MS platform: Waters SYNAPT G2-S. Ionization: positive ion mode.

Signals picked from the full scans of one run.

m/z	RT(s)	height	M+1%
196.4103	842	9.7e2	-
240.3924	842	9.1e2	-
408.7875	842	7.6e2	-
185.8931	842	7.0e2	-
206.9482	842	6.3e2	-
308.8626	842	6.0e2	-
248.3577	842	5.9e2	-
178.9088	842	5.2e2	-
322.8880	842	5.0e2	-
252.8731	842	3.8e2	-
336.8647	842	3.5e2	-
194.9455	842	2.6e2	-
172.8624	847	1.5e3	-
192.9309	847	1.5e3	-
110.9612	847	7.5e2	-
409.7595	847	6.4e2	-
131.9696	847	6.1e2	-
165.9239	847	5.4e2	-
240.8963	847	5.2e2	-
232.8667	847	5.2e2	-
396.7959	847	4.6e2	-
329.8102	847	4.5e2	-
261.8563	847	4.1e2	-
259.8639	847	4.0e2	-
296.8411	847	3.7e2	-
231.8922	847	3.5e2	-
301.8881	847	2.6e2	-
289.9035	847	2.4e2	-
153.9196	850	8.0e2	-
239.8547	850	7.8e2	-
187.4047	850	6.9e2	-
298.8547	850	4.4e2	-
112.9783	850	4.2e2	-
336.8045	850	4.1e2	-
189.9363	850	4.0e2	-
233.8744	850	3.3e2	-
237.8703	850	2.7e2	-
266.8335	850	2.3e2	-
237.9378	855	1.3e3	-
276.8853	855	6.6e2	-
278.3426	855	6.2e2	-
461.7405	855	4.2e2	-
263.8734	855	3.9e2	-
451.7872	855	3.0e2	-
263.8594	858	4.1e2	-
225.8591	858	3.6e2	-
277.8620	858	2.8e2	-
239.3925	858	2.4e2	-
247.8841	863	3.9e2	-
205.4155	863	3.1e2	-
239.9566	863	2.5e2	-
190.8734	863	2.5e2	-
286.8638	863	2.1e2	-
248.9041	867	5.0e2	-
238.9385	867	4.9e2	-
211.9437	867	3.6e2	-
252.8952	867	3.4e2	-
516.7280	867	2.5e2	-
193.9472	870	8.9e2	-
273.8863	870	3.9e2	-
386.8422	870	2.6e2	-
171.4222	870	2.3e2	-
182.9309	875	3.5e2	-
183.9317	875	3.3e2	-
